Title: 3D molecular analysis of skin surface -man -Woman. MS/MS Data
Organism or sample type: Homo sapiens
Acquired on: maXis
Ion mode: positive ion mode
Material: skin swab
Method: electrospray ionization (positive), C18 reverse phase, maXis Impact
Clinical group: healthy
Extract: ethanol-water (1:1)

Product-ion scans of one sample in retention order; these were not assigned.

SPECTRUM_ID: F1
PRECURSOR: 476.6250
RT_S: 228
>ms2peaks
120.0913 38.6%
133.0883 37.9%
177.1111 37.1%
199.1348 43.6%
211.0578 35.0%
221.1390 100.0%
243.1509 35.0%
265.1655 37.1%
265.8368 37.9%
303.1106 47.9%
304.1118 37.1%
323.0324 34.3%
459.2175 42.8%
475.0009 37.9%
$$$$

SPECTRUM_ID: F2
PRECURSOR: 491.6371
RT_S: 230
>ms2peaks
173.0398 58.5%
199.1234 66.7%
221.1329 100.0%
239.1268 45.9%
244.1137 45.9%
250.7567 46.9%
280.1761 50.4%
289.1515 44.1%
338.1718 45.0%
353.2167 45.9%
411.2200 51.4%
488.3290 45.0%
489.2379 64.8%
489.3298 48.7%
$$$$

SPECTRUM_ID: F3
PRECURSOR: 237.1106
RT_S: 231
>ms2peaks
119.0594 19.9%
146.0254 22.8%
175.9974 18.0%
177.0047 24.2%
179.1161 24.6%
189.9921 20.4%
190.0387 22.8%
195.0093 23.2%
203.1071 21.3%
204.1722 19.9%
205.0889 16.1%
219.2071 16.1%
235.1245 19.0%
237.1113 100.0%
$$$$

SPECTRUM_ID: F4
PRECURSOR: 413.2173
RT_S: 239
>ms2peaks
125.1020 17.7%
135.0423 13.5%
186.0461 12.4%
191.0388 14.5%
227.1257 15.3%
267.1001 12.7%
287.1512 14.0%
322.1811 14.0%
359.1434 13.5%
392.1584 14.5%
393.2078 13.7%
411.2064 18.5%
411.3391 21.6%
413.2159 100.0%
$$$$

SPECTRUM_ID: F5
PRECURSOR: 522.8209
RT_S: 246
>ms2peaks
133.0847 100.0%
220.7601 37.7%
221.1382 48.7%
265.1643 50.6%
302.0128 39.0%
315.1964 37.7%
337.1770 37.0%
352.2187 40.9%
379.9702 45.5%
397.2237 37.7%
419.1602 40.9%
520.8687 39.0%
521.2593 54.5%
521.3073 86.4%
$$$$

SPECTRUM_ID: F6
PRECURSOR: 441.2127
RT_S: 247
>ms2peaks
138.1032 8.1%
145.0627 9.5%
146.0977 10.5%
155.1044 11.0%
173.0816 21.1%
181.0527 7.3%
190.1240 7.7%
215.0402 8.6%
267.1263 10.3%
270.1339 7.3%
299.1317 7.5%
303.0929 8.1%
327.0904 8.1%
441.2089 100.0%
$$$$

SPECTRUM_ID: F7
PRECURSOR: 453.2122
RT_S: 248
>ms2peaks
102.0645 17.7%
153.0909 17.0%
164.1126 19.9%
177.1187 17.3%
181.0928 19.2%
195.0652 20.8%
221.1429 16.7%
222.0394 16.7%
251.1231 18.6%
269.0848 18.0%
335.1810 16.7%
336.7203 17.7%
451.2660 76.3%
453.2072 100.0%
$$$$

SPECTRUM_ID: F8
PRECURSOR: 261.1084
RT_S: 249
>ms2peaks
121.1054 11.6%
139.1132 9.3%
167.0990 8.7%
179.1084 8.0%
181.2296 10.9%
197.0914 7.7%
197.1137 9.8%
218.1040 7.7%
222.0366 11.8%
224.1293 9.8%
245.1504 7.3%
246.1579 11.4%
259.1172 8.0%
261.1092 100.0%
$$$$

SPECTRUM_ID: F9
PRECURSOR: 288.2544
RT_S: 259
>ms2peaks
136.0733 14.9%
147.1171 16.7%
153.0687 19.6%
161.0699 18.5%
182.1282 16.0%
220.1987 23.8%
221.0501 15.3%
222.2193 28.1%
252.2295 100.0%
254.2514 17.4%
265.1103 19.2%
270.2377 27.4%
286.2787 23.8%
286.3124 15.3%
$$$$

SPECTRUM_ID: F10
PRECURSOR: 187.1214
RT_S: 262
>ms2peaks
93.9329 23.9%
97.1034 16.3%
100.9315 20.7%
112.0241 54.3%
115.9529 38.0%
139.0027 100.0%
145.9245 22.8%
163.1095 46.7%
169.1219 35.9%
171.0947 43.5%
$$$$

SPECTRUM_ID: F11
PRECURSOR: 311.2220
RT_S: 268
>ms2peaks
107.0451 77.4%
138.1429 50.0%
145.1202 55.7%
155.1054 85.9%
212.0938 53.8%
221.0305 52.8%
231.2129 54.7%
247.0921 55.7%
250.0354 50.9%
265.2072 53.8%
276.2025 50.0%
293.2023 100.0%
293.2085 67.9%
309.2192 53.8%
$$$$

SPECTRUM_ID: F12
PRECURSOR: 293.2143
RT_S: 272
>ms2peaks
97.0035 38.9%
152.1123 44.2%
160.1305 100.0%
210.1189 42.5%
217.0441 38.1%
231.1767 49.6%
236.9926 38.9%
245.0661 38.1%
247.0547 46.9%
251.0782 46.0%
256.1653 42.5%
257.1856 46.0%
264.1583 59.3%
282.1651 38.9%
$$$$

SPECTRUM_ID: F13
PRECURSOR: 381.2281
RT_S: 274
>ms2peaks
149.0911 50.0%
219.1426 54.4%
245.0910 44.4%
258.1025 61.1%
283.1991 48.9%
288.9992 46.7%
290.1880 48.9%
297.1596 48.9%
333.1255 50.0%
336.1108 45.6%
350.1189 68.9%
351.1960 53.3%
365.2266 47.8%
379.2081 100.0%
$$$$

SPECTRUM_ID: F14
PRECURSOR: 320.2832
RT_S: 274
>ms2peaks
122.1018 12.2%
135.0817 13.8%
180.1353 16.6%
209.0755 12.5%
209.9949 13.8%
235.0999 15.6%
261.1118 16.8%
263.1533 12.5%
277.1193 15.1%
284.2585 21.9%
302.2726 100.0%
304.2742 14.8%
307.8689 13.0%
320.2815 57.9%
$$$$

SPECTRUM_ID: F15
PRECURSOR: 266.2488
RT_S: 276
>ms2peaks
93.0592 9.4%
116.0557 8.8%
131.0023 8.3%
133.0881 9.9%
136.0734 8.8%
156.0774 13.1%
177.0049 9.4%
195.1067 11.3%
199.0040 8.6%
204.1779 9.4%
236.2292 11.8%
248.2321 8.3%
249.1407 14.8%
266.2471 100.0%
$$$$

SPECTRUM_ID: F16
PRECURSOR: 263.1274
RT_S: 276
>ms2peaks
86.1019 28.5%
107.0851 26.8%
111.0760 39.9%
142.0936 33.3%
159.8168 26.0%
169.0908 39.0%
180.8972 36.6%
192.9886 37.4%
221.0173 38.2%
223.0517 39.9%
225.1432 22.0%
234.2277 22.0%
261.1084 100.0%
261.1311 55.3%
$$$$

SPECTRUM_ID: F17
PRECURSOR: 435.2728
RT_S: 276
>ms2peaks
133.1007 10.9%
191.1048 10.2%
209.2023 10.4%
227.1154 10.2%
249.1400 11.1%
270.9553 11.3%
271.1847 9.8%
289.1445 10.2%
338.8086 9.8%
349.1696 10.4%
377.1315 10.9%
417.2622 12.3%
432.1883 10.0%
435.2716 100.0%
$$$$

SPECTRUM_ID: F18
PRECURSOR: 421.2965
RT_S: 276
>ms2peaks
193.1241 46.4%
220.1187 46.4%
269.2316 50.9%
320.2050 48.2%
323.1857 43.6%
337.1986 46.4%
359.2490 53.6%
362.1746 46.4%
375.2130 40.9%
382.2077 47.3%
407.2217 43.6%
419.1272 41.8%
419.2358 81.8%
419.2805 100.0%
$$$$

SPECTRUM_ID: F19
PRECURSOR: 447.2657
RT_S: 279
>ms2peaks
155.1038 34.1%
227.1276 34.1%
246.1793 36.2%
246.2233 42.0%
258.1536 37.0%
289.7372 40.6%
365.2741 63.0%
407.1859 42.7%
411.2368 50.7%
411.2683 44.2%
429.2434 100.0%
429.2487 92.8%
445.2591 63.0%
447.2626 51.5%
$$$$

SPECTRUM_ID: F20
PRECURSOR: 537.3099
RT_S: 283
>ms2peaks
102.0666 36.9%
150.9828 20.7%
189.0771 24.7%
199.1221 22.1%
231.1252 21.0%
265.1612 20.7%
393.2076 21.8%
419.2374 24.7%
420.2446 28.1%
474.1851 22.9%
475.3083 22.5%
534.2543 30.6%
535.2964 44.7%
535.3242 100.0%
$$$$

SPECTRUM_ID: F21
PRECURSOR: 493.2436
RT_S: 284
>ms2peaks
119.0465 17.0%
130.0792 21.2%
143.9454 17.7%
155.1045 19.8%
171.1442 19.8%
188.0631 20.5%
197.9191 17.0%
208.1214 20.5%
227.1305 20.8%
240.1063 17.3%
248.1789 21.2%
327.1442 20.8%
463.5066 25.4%
493.2426 100.0%
$$$$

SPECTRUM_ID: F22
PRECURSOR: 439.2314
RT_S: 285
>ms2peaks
145.0603 17.8%
203.1073 21.2%
217.1407 16.7%
225.0447 18.6%
298.1582 17.4%
303.1586 17.8%
333.1764 22.7%
345.0132 16.3%
370.0574 17.0%
398.1482 17.0%
418.2233 18.2%
422.2528 18.2%
436.2652 19.3%
439.2301 100.0%
$$$$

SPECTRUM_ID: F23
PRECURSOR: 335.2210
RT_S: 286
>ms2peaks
131.0016 14.7%
155.8065 14.2%
171.0999 13.7%
191.9973 12.1%
193.8217 13.9%
236.8546 11.1%
255.1055 10.8%
259.0111 11.1%
273.1876 11.6%
301.9469 13.7%
318.0789 12.1%
319.1836 11.9%
333.1799 11.1%
335.2197 100.0%
$$$$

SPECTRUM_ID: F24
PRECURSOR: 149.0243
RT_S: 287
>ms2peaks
85.0781 5.9%
107.0316 5.9%
120.1086 73.3%
130.0065 46.5%
130.8657 34.6%
132.0043 47.5%
132.0638 42.6%
135.0770 44.6%
146.0976 37.6%
147.0373 39.6%
147.0913 100.0%
$$$$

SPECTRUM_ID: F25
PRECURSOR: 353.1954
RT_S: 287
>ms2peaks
111.0760 9.4%
177.1241 10.6%
178.0683 9.9%
181.9266 11.7%
200.0893 9.9%
217.1906 9.7%
259.1617 12.1%
261.0266 10.3%
263.1208 11.7%
273.1909 10.3%
289.2156 10.3%
315.1927 10.8%
351.2202 25.4%
353.1927 100.0%
$$$$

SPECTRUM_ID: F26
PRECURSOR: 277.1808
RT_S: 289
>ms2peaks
149.1335 92.9%
161.0698 78.6%
196.1451 83.9%
207.0318 82.1%
208.1013 73.2%
213.1153 73.2%
213.1473 83.9%
225.1104 83.9%
227.1216 100.0%
242.0903 78.6%
257.1823 75.0%
272.9476 80.4%
275.0891 75.0%
275.1815 85.7%
$$$$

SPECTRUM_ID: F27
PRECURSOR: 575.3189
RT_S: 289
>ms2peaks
96.8761 56.0%
124.0780 100.0%
175.1220 55.0%
177.1082 92.0%
199.1221 49.0%
209.1621 70.0%
236.0834 54.0%
269.1762 83.0%
285.1751 49.0%
290.3540 66.0%
360.1400 49.0%
376.0888 49.0%
499.6768 56.0%
539.3666 56.0%
$$$$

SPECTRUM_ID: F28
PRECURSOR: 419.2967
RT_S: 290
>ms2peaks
104.0425 40.7%
112.9021 42.4%
129.0485 35.6%
201.1268 39.0%
213.1038 41.5%
231.2766 57.6%
241.0758 39.0%
251.0215 52.5%
269.0359 36.5%
272.1822 42.4%
285.2559 44.1%
383.2677 37.3%
401.2858 100.0%
403.2957 37.3%
$$$$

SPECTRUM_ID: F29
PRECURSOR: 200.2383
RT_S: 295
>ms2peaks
109.1089 17.2%
137.0946 12.5%
155.1063 11.0%
158.9625 17.6%
169.0831 11.4%
180.0791 16.5%
183.0909 13.5%
200.2349 100.0%
$$$$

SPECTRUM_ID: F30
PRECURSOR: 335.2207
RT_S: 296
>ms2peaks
130.9979 13.5%
185.1677 11.2%
241.9046 12.6%
265.2624 13.5%
273.2864 11.7%
298.2717 13.1%
307.1254 12.6%
316.2927 18.2%
317.2703 12.4%
325.1531 12.4%
333.1363 11.2%
333.2018 15.0%
333.3179 14.0%
335.2189 100.0%
$$$$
